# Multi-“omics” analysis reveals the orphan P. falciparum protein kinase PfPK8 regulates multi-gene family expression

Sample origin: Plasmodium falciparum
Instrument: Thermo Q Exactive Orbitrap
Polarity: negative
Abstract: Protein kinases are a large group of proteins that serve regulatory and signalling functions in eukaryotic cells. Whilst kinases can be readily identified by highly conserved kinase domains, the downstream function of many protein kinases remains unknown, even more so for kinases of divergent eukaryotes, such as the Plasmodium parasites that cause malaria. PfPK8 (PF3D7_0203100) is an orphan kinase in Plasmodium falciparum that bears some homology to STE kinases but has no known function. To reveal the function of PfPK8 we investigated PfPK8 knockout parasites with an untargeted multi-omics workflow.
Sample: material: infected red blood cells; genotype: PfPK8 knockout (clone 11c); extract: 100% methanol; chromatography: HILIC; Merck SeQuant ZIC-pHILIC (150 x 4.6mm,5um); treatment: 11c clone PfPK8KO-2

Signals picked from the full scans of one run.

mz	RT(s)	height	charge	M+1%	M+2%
227.225	458	1.1e5	-	-	-
367.225	458	9.3e4	-	-	-
255.261	458	8.7e4	-	-	-
255.197	458	8.7e4	-	-	-
792.598	458	8.0e4	-	-	-
861.673	458	7.0e4	-	-	-
158.127	458	6.5e4	-	-	-
285.271	458	5.6e4	-	-	-
215.165	458	5.6e4	-	-	-
297.153	458	5.3e4	-	-	-
207.012	458	4.6e4	-	-	-
871.656	459	2.2e5	1	62	-
793.612	459	1.2e5	1	35	-
150.998	459	6.3e4	-	-	-
126.905	459	5.2e4	-	-	-
845.641	460	1.5e5	1	35	-
135.945	460	1.1e5	-	-	-
297.244	460	9.7e4	-	-	-
819.625	460	8.3e4	-	-	-
185.155	460	7.3e4	-	-	-
205.867	460	6.7e4	-	-	-
97.029	460	6.5e4	-	-	-
281.139	460	5.7e4	-	-	-
141.067	460	5.1e4	-	-	-
847.656	461	3.3e5	1	28	10
315.145	461	8.6e4	-	-	-
236.106	461	8.3e4	-	-	-
203.869	461	7.5e4	-	-	-
726.581	461	6.5e4	-	-	-
97.077	461	5.6e4	-	-	-
273.207	461	5.3e4	-	-	-
269.103	461	5.2e4	-	-	-
326.245	461	5.2e4	-	-	-
140.072	461	4.7e4	-	-	-
241.072	462	1.2e5	-	-	-
167.071	462	1.1e5	-	-	-
269.212	462	8.6e4	-	-	-
299.150	462	8.5e4	-	-	-
199.134	462	7.6e4	-	-	-
313.165	462	6.0e4	-	-	-
199.145	462	5.7e4	-	-	-
643.492	462	5.7e4	-	-	-
461.250	462	5.4e4	-	-	-
163.077	462	5.1e4	-	-	-
170.131	462	5.1e4	-	-	-
201.150	462	4.8e4	-	-	-
271.228	462	4.8e4	-	-	-
450.257	462	4.6e4	-	-	-
238.109	462	4.6e4	-	-	-
791.594	463	3.7e5	1	39	-
155.108	463	1.3e5	-	-	-
747.569	463	1.2e5	-	-	-
257.103	463	1.0e5	-	-	-
200.174	463	9.9e4	-	-	-
301.129	463	8.4e4	-	-	-
259.118	463	8.1e4	-	-	-
100.040	463	7.8e4	-	-	-
215.056	463	5.9e4	-	-	-
735.530	464	3.2e5	1	35	-
749.545	464	3.0e5	1	51	14
171.139	464	3.0e5	-	-	-
127.051	464	2.8e5	-	-	-
761.546	464	2.8e5	1	54	-
616.469	464	2.4e5	1	40	-
257.140	464	2.0e5	-	-	-
185.119	464	1.8e5	-	-	-
421.211	464	1.8e5	-	-	-
777.576	464	1.6e5	-	-	-
311.235	464	1.4e5	-	-	-
187.134	464	1.4e5	-	-	-
448.231	464	1.2e5	-	-	-
163.124	464	1.2e5	-	-	-
183.103	464	1.2e5	-	-	-
860.608	464	1.0e5	-	-	-
327.253	464	1.0e5	-	-	-
265.148	464	9.8e4	-	-	-
153.092	464	9.3e4	-	-	-
239.093	464	9.1e4	-	-	-
255.088	464	8.3e4	-	-	-
223.145	464	7.1e4	-	-	-
501.329	464	7.0e4	-	-	-
701.564	464	5.5e4	-	-	-
107.997	464	5.4e4	-	-	-
283.119	464	5.3e4	-	-	-
127.088	464	5.2e4	-	-	-
339.229	464	5.1e4	-	-	-
227.129	465	2.0e5	-	-	-
225.114	465	1.4e5	-	-	-
310.202	465	1.3e5	-	-	-
149.061	465	1.3e5	-	-	-
211.145	465	1.1e5	-	-	-
221.155	465	1.1e5	-	-	-
211.098	465	1.0e5	-	-	-
313.238	465	9.8e4	-	-	-
289.129	465	7.3e4	-	-	-
139.077	465	7.2e4	-	-	-
183.066	465	6.8e4	-	-	-
185.082	466	4.4e5	-	-	-
201.077	466	4.3e5	-	-	-
213.077	466	3.9e5	-	-	-
173.118	466	2.9e5	-	-	-
227.093	466	2.9e5	-	-	-
522.284	466	2.8e5	-	-	-
113.061	466	2.6e5	-	-	-
112.978	466	2.5e5	-	-	-
313.214	466	2.2e5	-	-	-
228.161	466	2.0e5	-	-	-
156.116	466	1.9e5	-	-	-
299.223	466	1.9e5	-	-	-
426.297	466	1.7e5	-	-	-
141.092	466	1.6e5	-	-	-
197.082	466	1.5e5	-	-	-
243.124	466	1.5e5	-	-	-
231.124	466	1.1e5	-	-	-
225.077	466	1.1e5	-	-	-
273.134	466	1.1e5	-	-	-
273.098	466	7.4e4	-	-	-
176.021	467	4.5e5	-	-	-
313.119	467	4.4e5	-	-	-
142.100	467	4.2e5	-	-	-
411.274	467	3.8e5	-	-	-
571.289	467	3.6e5	-	-	-
199.061	467	3.5e5	-	-	-
155.035	467	3.5e5	-	-	-
245.104	467	3.4e5	-	-	-
482.330	467	3.4e5	2	49	-
128.084	467	3.2e5	-	-	-
152.072	467	3.2e5	-	-	-
228.124	467	3.2e5	-	-	-
187.098	467	3.2e5	-	-	-
903.665	467	3.2e5	-	-	-
540.331	467	3.1e5	-	-	-
285.207	467	3.1e5	-	-	-
241.108	467	3.0e5	-	-	-
145.087	467	3.0e5	-	-	-
812.971	467	2.9e5	-	-	-
173.046	467	2.8e5	-	-	-
476.278	467	2.8e5	-	-	-
229.108	467	2.7e5	-	-	-
143.083	467	2.7e5	-	-	-
709.487	467	2.6e5	1	45	-
524.360	467	2.6e5	-	-	-
500.278	467	2.5e5	-	-	-
180.016	467	2.5e5	-	-	-
482.254	467	2.4e5	2	51	-
169.051	467	2.4e5	-	-	-
113.025	467	2.3e5	-	-	-
465.309	467	2.2e5	-	-	-
97.066	467	2.2e5	-	-	-
431.252	467	2.2e5	-	-	-
169.087	467	2.2e5	-	-	-
141.056	467	2.2e5	-	-	-
213.114	467	2.1e5	-	-	-
355.224	467	2.0e5	-	-	-
155.071	467	1.9e5	-	-	-
261.136	467	1.9e5	-	-	-
170.094	467	1.8e5	-	-	-
217.108	467	1.8e5	-	-	-
149.108	467	1.8e5	-	-	-
245.151	467	1.8e5	-	-	-
448.307	467	1.7e5	-	-	-
595.289	467	1.7e5	-	-	-
231.087	467	1.6e5	-	-	-
260.129	467	1.6e5	-	-	-
255.135	467	1.6e5	-	-	-
542.347	467	1.6e5	-	-	-
201.113	467	1.5e5	-	-	-
135.045	467	1.5e5	-	-	-
203.093	467	1.5e5	-	-	-
239.140	467	1.5e5	-	-	-
132.049	467	1.4e5	-	-	-
271.119	467	1.3e5	-	-	-
125.061	467	1.3e5	-	-	-
172.041	467	1.1e5	-	-	-
436.283	467	9.0e4	-	-	-
472.737	467	9.0e4	-	-	-
243.087	467	8.8e4	-	-	-
553.397	467	8.6e4	-	-	-
570.340	467	5.5e4	-	-	-
454.231	468	4.0e5	1	35	-
243.160	468	3.8e5	-	-	-
190.054	468	3.8e5	-	-	-
186.114	468	3.7e5	-	-	-
170.082	468	3.7e5	-	-	-
498.258	468	3.7e5	-	-	-
407.280	468	3.7e5	-	-	-
270.183	468	3.6e5	-	-	-
131.071	468	3.5e5	-	-	-
391.209	468	3.5e5	-	-	-
221.093	468	3.5e5	-	-	-
514.673	468	3.4e5	2	53	-
99.045	468	3.4e5	-	-	-
257.176	468	3.2e5	-	-	-
525.236	468	3.2e5	-	-	-
187.061	468	3.2e5	-	-	-
296.082	468	3.2e5	-	-	-
144.046	468	3.1e5	-	-	-
224.166	468	3.0e5	-	-	-
231.135	468	3.0e5	-	-	-
1031.552	468	3.0e5	-	-	-
251.104	468	2.9e5	-	-	-
723.504	468	2.8e5	1	47	-
965.666	468	2.8e5	1	60	-
413.239	468	2.7e5	-	-	-
451.830	468	2.6e5	-	-	-
468.307	468	2.5e5	1	45	-
440.251	468	2.4e5	-	-	-
137.036	468	2.4e5	-	-	-
693.494	468	2.3e5	-	-	-
456.741	468	2.2e5	-	-	-
515.679	468	2.2e5	-	-	-
486.754	468	2.1e5	-	-	-
208.062	468	2.0e5	-	-	-
595.419	468	1.9e5	-	-	-
468.742	468	1.8e5	-	-	-
271.191	468	1.8e5	-	-	-
115.040	468	1.8e5	-	-	-
654.414	468	1.8e5	-	-	-
126.056	468	1.7e5	-	-	-
341.208	468	1.6e5	-	-	-
568.362	468	1.6e5	-	-	-
246.135	468	1.6e5	-	-	-
325.180	468	1.5e5	-	-	-
377.183	468	1.5e5	-	-	-
213.012	468	1.5e5	-	-	-
340.224	468	1.5e5	-	-	-
281.152	468	1.5e5	-	-	-
464.314	468	1.4e5	-	-	-
366.215	468	1.4e5	-	-	-
653.408	468	1.4e5	-	-	-
158.082	468	1.3e5	-	-	-
172.098	468	1.3e5	-	-	-
564.316	468	1.3e5	-	-	-
316.131	468	1.2e5	-	-	-
580.326	468	1.2e5	-	-	-
813.474	468	1.2e5	2	85	-
213.124	468	1.2e5	-	-	-
125.036	468	1.1e5	-	-	-
230.140	468	1.1e5	-	-	-
185.130	468	1.0e5	-	-	-
529.324	468	1.0e5	-	-	-
258.146	468	9.2e4	-	-	-
524.861	468	8.0e4	-	-	-
241.145	468	7.3e4	-	-	-
98.025	468	6.1e4	-	-	-
453.308	468	5.8e4	-	-	-
344.036	469	4.5e5	2	26	-
501.665	469	4.3e5	2	57	-
456.239	469	2.3e5	-	-	-
666.415	469	2.1e5	2	70	-
133.087	469	2.0e5	-	-	-
943.532	469	2.0e5	1	41	-
300.291	469	1.5e5	-	-	-
481.246	469	1.3e5	-	-	-
356.220	469	1.3e5	-	-	-
657.417	469	1.3e5	-	-	-
381.124	469	1.1e5	-	-	-
175.061	469	1.1e5	-	-	-
103.040	469	1.0e5	-	-	-
314.107	469	9.7e4	-	-	-
256.167	469	9.2e4	-	-	-
654.918	469	5.8e4	-	-	-
563.313	470	1.4e5	-	-	-
487.650	470	8.3e4	-	-	-
485.745	470	7.9e4	-	-	-
1225.742	470	5.0e4	-	-	-
941.516	471	8.9e4	1	72	-
1004.338	471	8.8e4	-	-	-
660.280	471	7.9e4	-	-	-
380.257	471	7.4e4	-	-	-
810.524	471	7.1e4	-	-	-
417.199	471	6.6e4	-	-	-
1032.368	471	6.4e4	-	-	-
915.502	472	7.6e4	-	-	-
120.067	472	6.0e4	-	-	-
1132.776	472	5.6e4	1	93	-
257.239	472	5.4e4	-	-	-
426.286	473	2.2e5	1	23	-
794.556	473	9.4e4	1	44	-
743.546	473	7.5e4	-	-	-
288.157	473	5.3e4	-	-	-
161.046	474	4.7e4	-	-	-
835.533	474	4.6e4	-	-	-
746.563	475	6.7e4	-	-	-
135.031	475	5.2e4	-	-	-
297.066	475	1.6e5	-	-	-
718.533	475	5.9e4	-	-	-
823.590	475	5.3e4	-	-	-
112.996	476	1.1e5	-	-	-
766.537	476	6.7e4	1	46	-
112.973	476	4.7e4	-	-	-
309.129	479	1.1e5	-	-	-
218.123	479	5.6e4	-	-	-
185.155	479	4.6e4	-	-	-
850.614	480	5.6e4	-	-	-
100.986	481	1.6e5	-	-	-
277.120	481	7.6e4	-	-	-
846.586	482	6.2e4	-	-	-
200.088	482	4.5e4	-	-	-
742.546	483	1.4e5	-	-	-
789.548	484	1.2e5	1	45	-
98.967	485	5.0e4	-	-	-
267.146	487	1.9e5	-	-	-
792.548	487	4.8e4	1	45	-
730.539	487	4.7e4	-	-	-
400.253	487	4.6e4	-	-	-
200.174	488	4.8e4	-	-	-
761.459	489	3.7e5	1	45	37
382.173	489	1.6e5	-	-	-
401.183	489	9.6e4	-	-	-
269.212	489	5.4e4	-	-	-
112.979	491	1.2e5	-	-	-
132.013	491	9.6e4	-	-	-
150.056	491	6.4e4	-	-	-
112.977	492	1.8e5	-	-	-
112.998	493	5.9e4	-	-	-
369.189	493	5.0e4	-	-	-
473.311	495	5.1e4	-	-	-
260.104	496	8.8e4	-	-	-
144.067	497	2.0e5	-	-	-
112.975	497	1.0e5	-	-	-
312.266	497	6.7e4	-	-	-
529.241	497	6.1e4	-	-	-
699.488	497	5.3e4	-	-	-
100.986	498	1.8e5	-	-	-
264.117	498	5.3e4	-	-	-
212.835	498	4.8e4	-	-	-
144.976	499	7.6e4	-	-	-
714.472	499	7.2e4	-	-	-
164.035	500	2.9e5	-	-	-
249.055	500	1.4e5	-	-	-
665.327	500	5.9e4	-	-	-
116.960	502	9.2e4	-	-	-
416.187	503	1.1e5	1	22	-
181.072	503	8.9e4	-	-	-
167.058	504	5.0e4	-	-	-
112.994	507	1.7e5	-	-	-
597.387	507	8.1e4	-	-	-
332.147	507	7.2e4	-	-	-
213.186	507	5.5e4	-	-	-
255.261	507	4.6e4	-	-	-
300.135	511	3.4e5	1	18	-
237.065	511	1.1e5	-	-	-
343.035	511	5.4e4	-	-	-
218.104	512	8.7e4	-	-	-
321.053	512	5.1e4	-	-	-
257.151	513	2.2e5	-	-	-
112.993	515	1.5e5	-	-	-
298.190	517	8.0e4	2	53	-
299.066	517	5.4e4	-	-	-
244.130	518	6.7e4	-	-	-
213.125	519	1.4e5	-	-	-
88.040	519	5.8e4	-	-	-
160.949	519	5.6e4	-	-	-
130.051	519	1.3e5	-	-	-
319.036	520	4.8e4	-	-	-
255.089	522	2.0e5	1	17	-
215.129	522	7.7e4	-	-	-
260.077	523	8.4e4	-	-	-
186.056	524	7.7e4	-	-	-
519.154	524	5.1e4	-	-	-
112.996	525	1.3e5	-	-	-
449.182	526	4.7e4	-	-	-
237.052	527	8.6e4	-	-	-
917.600	528	2.0e5	-	-	-
103.999	528	7.4e4	-	-	-
127.897	528	6.1e4	-	-	-
692.431	528	5.3e4	-	-	-
116.929	528	5.1e4	-	-	-
258.134	528	4.6e4	-	-	-
705.424	529	5.3e4	-	-	-
275.047	530	1.5e5	-	-	-
101.736	531	5.6e4	-	-	-
463.259	531	5.3e4	-	-	-
757.253	531	4.9e4	-	-	-
112.978	532	1.7e5	-	-	-
918.601	532	7.7e4	-	-	-
223.798	532	5.2e4	-	-	-
341.146	533	1.3e5	-	-	-
214.833	533	7.8e4	-	-	-
359.125	533	4.6e4	-	-	-
608.337	534	5.6e4	-	-	-
495.250	535	7.7e4	-	-	-
607.350	535	7.1e4	-	-	-
190.037	535	5.0e4	-	-	-
579.245	536	1.2e5	-	-	-
513.146	538	2.3e5	1	23	21
101.735	539	5.0e4	-	-	-
624.337	540	7.1e4	-	-	-
134.865	540	5.1e4	-	-	-
89.030	541	2.1e5	-	-	-
112.994	541	1.7e5	-	-	-
737.269	542	6.8e4	-	-	-
267.066	542	5.6e4	-	-	-
160.062	542	4.9e4	-	-	-
89.032	543	1.0e5	-	-	-
112.998	543	6.1e4	-	-	-
237.145	544	7.7e4	-	-	-
119.050	544	7.6e4	-	-	-
105.936	544	6.8e4	-	-	-
